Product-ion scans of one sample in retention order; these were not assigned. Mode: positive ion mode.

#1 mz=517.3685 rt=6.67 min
mass	90.959	128.936	146.985	158.951	176.048	184.871	200.853	214.922	225.006	226.940	315.183	316.185	357.204	362.157	403.243	441.305	446.319	453.280	479.254	515.085	515.367	517.373
relative abundance	11	18	9	15	10	31	10	7	10	18	11	12	9	11	7	10	16	12	9	8	8	100

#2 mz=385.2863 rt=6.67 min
mass	121.012	121.084	128.933	140.128	184.876	195.069	218.102	248.022	250.174	315.179	327.180	385.287
relative abundance	7	12	7	10	14	12	8	10	9	6	5	100

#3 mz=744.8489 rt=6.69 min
mass	139.905	184.875	190.934	200.940	206.147	226.941	233.220	252.864	264.918	296.992	320.847	336.918	337.923	338.876	344.791	360.317	402.968	404.825	404.914	407.136	437.189	538.878
relative abundance	6	5	5	100	7	10	6	5	7	5	5	32	8	5	5	4	5	9	16	5	7	5

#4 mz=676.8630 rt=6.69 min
mass	200.940	226.938	243.089	265.924	325.158	336.920	409.184	433.285	492.733	674.416
relative abundance	100	11	4	5	6	21	4	5	4	5

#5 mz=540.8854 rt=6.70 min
mass	102.111	132.953	148.044	158.949	163.066	200.940	201.951	221.177	226.864	256.255	257.256	258.258	268.289	270.877	284.284	311.277	334.919	335.097	336.921	355.169	362.840	451.268
relative abundance	9	13	8	12	7	100	7	7	7	39	7	6	6	8	31	27	12	11	7	9	7	11

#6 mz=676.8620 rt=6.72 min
mass	158.949	177.072	179.052	184.869	200.939	201.948	226.942	291.192	315.194	320.849	333.199	336.919	344.228	378.918	404.184	404.907	408.938	442.843	467.033	594.882	650.310	656.023
relative abundance	12	4	4	6	100	5	13	5	5	4	6	12	5	5	5	13	9	6	4	5	4	4

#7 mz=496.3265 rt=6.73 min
mass	83.043	90.957	158.948	170.041	184.877	212.226	226.941	228.221	262.878	268.286	294.934	297.202	355.209	357.142	357.231	407.229	409.187	423.239	425.210	453.258	494.224	496.324
relative abundance	8	62	100	7	10	9	82	8	11	9	7	6	7	8	9	8	7	9	9	10	8	22

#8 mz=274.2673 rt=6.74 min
mass	84.062	86.039	88.056	100.056	126.039	182.083	189.104	196.098	208.070	230.244	254.243	255.246	256.254	261.112
relative abundance	40	31	35	73	17	36	32	26	47	28	26	30	100	22

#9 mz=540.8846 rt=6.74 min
mass	158.950	184.877	200.940	201.940	252.873	253.093	256.255	257.250	258.259	282.268	283.259	284.296	310.269	311.281	312.301	336.913	349.136	386.781	425.199	437.213	538.260	538.505
relative abundance	12	13	100	4	5	4	17	8	7	7	13	5	7	18	7	5	5	4	6	7	4	5

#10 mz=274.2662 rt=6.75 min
mass	88.059	106.068	230.237	233.107	254.251	256.262	272.247	274.268
relative abundance	11	10	5	6	10	6	7	100

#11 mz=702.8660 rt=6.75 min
mass	158.953	216.991	226.940	227.983	293.210	294.938	360.860	362.846	362.916	427.133	429.282	430.830	520.036	526.898
relative abundance	23	5	100	6	5	4	5	11	10	4	4	6	4	5

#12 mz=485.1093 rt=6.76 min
mass	111.027	179.093	181.118	184.880	200.159	226.939	228.220	229.222	255.219	276.125	283.254	284.248	284.801	285.245	310.164	311.301	437.264	439.277	443.255	447.229	467.371	485.103
relative abundance	13	18	16	15	26	15	30	16	37	13	23	17	14	14	17	15	25	17	14	15	16	100

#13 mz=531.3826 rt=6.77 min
mass	90.957	133.999	158.952	184.874	189.035	193.035	200.940	226.939	249.097	256.249	274.904	302.820	302.907	329.201	349.178	350.170	355.188	396.965	513.360	528.339	529.392	531.381
relative abundance	12	5	7	11	9	9	21	20	6	7	8	6	9	7	6	6	6	6	7	7	6	100

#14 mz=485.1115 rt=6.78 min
mass	90.956	102.074	128.935	158.943	168.053	173.101	217.115	226.944	228.222	240.219	255.229	256.285	283.268	303.977	311.284	374.147	386.923	428.332	437.263	482.316	482.789	485.108
relative abundance	7	8	7	6	7	6	7	11	13	12	15	7	12	6	6	6	6	7	31	7	6	100

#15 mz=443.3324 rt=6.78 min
mass	116.052	128.938	137.119	153.039	174.004	184.875	226.938	262.859	341.024	357.140	359.024	367.375	377.118	389.181	441.276	443.328
relative abundance	6	12	5	6	6	3	5	8	9	4	11	6	4	7	5	100

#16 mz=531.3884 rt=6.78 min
mass	90.958	123.022	128.939	182.883	235.090	240.909	250.107	256.227	262.863	283.255	288.139	307.249	393.218	423.127	475.309	497.355	507.267	528.156	529.339	529.375	529.666	531.388
relative abundance	19	7	3	4	3	4	7	8	5	32	5	5	4	8	4	4	5	4	5	6	5	100

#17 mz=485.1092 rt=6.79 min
mass	83.066	158.950	164.923	215.958	223.216	228.222	229.230	252.000	252.121	256.263	283.252	284.837	301.799	305.173	306.815	311.278	414.337	431.316	437.276	485.114
relative abundance	7	13	4	7	6	21	8	8	7	21	18	7	8	7	10	10	5	5	8	100

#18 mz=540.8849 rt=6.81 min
mass	90.957	200.940	206.025	226.864	226.943	228.099	256.250	283.258	284.288	296.285	311.221	311.293	312.287	336.921
relative abundance	4	100	4	5	5	5	19	17	9	5	5	35	6	6

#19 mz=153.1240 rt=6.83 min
mass	81.039	92.032	93.040	96.062	98.063	109.058	110.053	111.073	122.065	123.073	125.093	126.094	130.056	134.044	141.036	153.125
relative abundance	5	4	4	12	3	4	4	7	3	5	9	4	3	4	5	100

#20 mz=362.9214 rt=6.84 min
mass	81.050	90.957	91.961	92.965	158.949	184.876	226.942
relative abundance	4	100	5	4	30	4	23

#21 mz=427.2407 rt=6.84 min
mass	90.958	104.975	123.100	137.122	158.950	167.088	181.142	184.873	192.061	224.872	226.938	241.063	289.107	315.113	357.113	357.142	359.141	359.199	367.219	414.165	423.783	425.238
relative abundance	92	8	9	7	100	21	8	14	7	8	25	9	8	8	8	13	10	7	10	9	10	19

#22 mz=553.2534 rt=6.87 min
mass	90.956	95.064	128.935	200.935	226.943	259.108	302.841	313.179	350.838	350.938	419.172	437.274	438.263	486.997	511.298	511.836	537.773	538.567	550.624	550.661	551.634	553.255
relative abundance	1	1	2	1	3	1	2	1	1	1	11	2	2	1	2	2	2	1	3	2	4	100

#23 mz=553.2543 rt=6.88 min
mass	90.958	95.046	97.045	119.070	133.071	137.004	158.946	184.878	249.134	283.258	284.801	324.309	419.177	420.171	437.253	487.099	525.202	550.639	551.240	551.357	551.631	553.253
relative abundance	4	2	2	3	2	2	3	2	2	2	2	2	8	5	2	2	2	3	2	2	6	100

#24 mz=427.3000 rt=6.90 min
mass	90.958	137.007	153.072	158.948	170.995	184.876	189.002	202.889	205.068	226.940	242.939	252.116	301.145	316.110	337.119	357.134	359.141	366.951	394.181	425.219	425.285	427.301
relative abundance	100	8	7	66	6	5	7	4	5	10	7	7	9	6	8	4	4	6	5	6	4	91

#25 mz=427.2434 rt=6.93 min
mass	90.957	95.068	109.083	140.960	158.949	184.876	189.009	205.075	226.938	226.977	310.826	312.293	315.114	316.121	354.875	385.164	389.210	389.340	425.279	425.360
relative abundance	100	9	7	8	82	5	8	7	19	8	6	7	5	6	7	5	5	5	35	8

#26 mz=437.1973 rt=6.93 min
mass	123.023	130.957	135.062	149.118	161.009	167.104	184.195	184.877	203.893	230.955	247.151	249.130	252.866	283.022	299.111	303.115	305.150	335.251	371.163	375.165	434.381	435.260
relative abundance	29	27	31	29	24	35	40	100	26	18	30	18	89	27	23	18	24	18	31	22	22	24

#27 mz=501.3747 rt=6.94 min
mass	83.039	90.957	125.063	158.949	184.878	226.868	226.941	227.948	240.220	252.866	253.871	264.916	318.867	320.869	501.370
relative abundance	8	49	4	100	21	6	31	5	9	24	6	5	5	4	30

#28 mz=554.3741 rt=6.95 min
mass	128.938	137.080	158.946	165.039	184.875	206.950	216.911	226.939	232.989	254.939	279.120	316.316	360.323	374.895	404.830	428.224	437.259	534.666	546.345	551.629	552.626	554.373
relative abundance	11	9	41	11	11	10	48	96	10	11	10	12	11	9	11	13	11	9	12	22	19	100

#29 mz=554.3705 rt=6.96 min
mass	90.961	104.976	198.103	216.909	226.947	268.293	270.157	279.144	283.052	284.290	286.300	312.293	352.866	419.173	465.378	477.263	485.120	518.521	551.634	552.028	552.624	554.375
relative abundance	17	11	10	32	10	9	9	10	12	10	10	9	11	11	11	10	9	11	15	18	11	100

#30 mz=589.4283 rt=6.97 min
mass	90.958	158.950	184.873	195.087	250.164	250.941	251.177	252.863	253.097	253.864	318.882	338.326	377.295	388.841	395.172	408.756	453.261	485.367	501.410	527.447	529.361	589.430
relative abundance	25	19	9	8	41	12	15	46	9	16	10	9	9	11	8	8	11	9	12	8	9	100

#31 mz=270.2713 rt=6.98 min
mass	86.039	102.072	111.072	133.059	143.939	163.131	177.114	184.183	186.204	196.067	226.244	254.238	255.243	268.217	270.269
relative abundance	46	42	34	27	45	38	51	55	78	63	49	68	33	32	100

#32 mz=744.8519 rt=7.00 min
mass	158.949	174.938	184.972	200.941	226.940	268.934	336.841	336.919	362.920	404.907	405.832	472.894	514.909
relative abundance	6	4	4	100	19	5	4	49	5	12	5	9	5

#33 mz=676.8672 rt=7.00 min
mass	158.950	200.939	201.944	336.921	404.910
relative abundance	8	100	6	18	6

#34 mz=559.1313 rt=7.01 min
mass	90.959	148.938	158.949	200.936	216.911	226.043	266.927	279.126	283.255	284.274	288.145	311.291	312.297	313.292	357.132	377.282	471.364	493.227	555.874	556.530	557.442	559.129
relative abundance	7	4	10	5	4	3	3	3	13	4	3	10	6	3	6	3	3	3	3	3	3	100

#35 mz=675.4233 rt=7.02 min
mass	158.950	200.941	226.942	264.916	336.919	404.909	673.458	675.424
relative abundance	5	100	7	5	14	4	4	45

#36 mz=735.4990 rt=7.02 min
mass	83.041	90.957	111.099	129.039	150.984	158.948	176.968	200.937	226.939	301.209	336.922	387.230	391.886	420.811	441.444	464.274	465.113	479.411	516.416	556.776	673.505	691.518
relative abundance	100	11	7	7	7	7	9	32	42	11	9	7	9	12	7	8	7	11	9	7	12	11

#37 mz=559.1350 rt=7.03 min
mass	90.957	95.068	111.031	128.937	216.913	226.941	250.168	279.190	283.256	284.810	285.005	286.993	301.209	302.212	305.012	311.291	312.292	357.146	550.236	555.866	556.548	559.135
relative abundance	14	5	3	7	6	11	5	4	10	3	4	4	10	6	3	10	6	16	4	4	4	100

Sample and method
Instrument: maXis
Sample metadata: run type: medium control; strain: Mobiluncus mulieris UPII 28_I; method: polar C18 reverse phase, positive ESI, maXis Q-ToF; extract: methanol; medium: reinforced clostridial medium with bile salts; time: 72 h anaerobic incubation
Title: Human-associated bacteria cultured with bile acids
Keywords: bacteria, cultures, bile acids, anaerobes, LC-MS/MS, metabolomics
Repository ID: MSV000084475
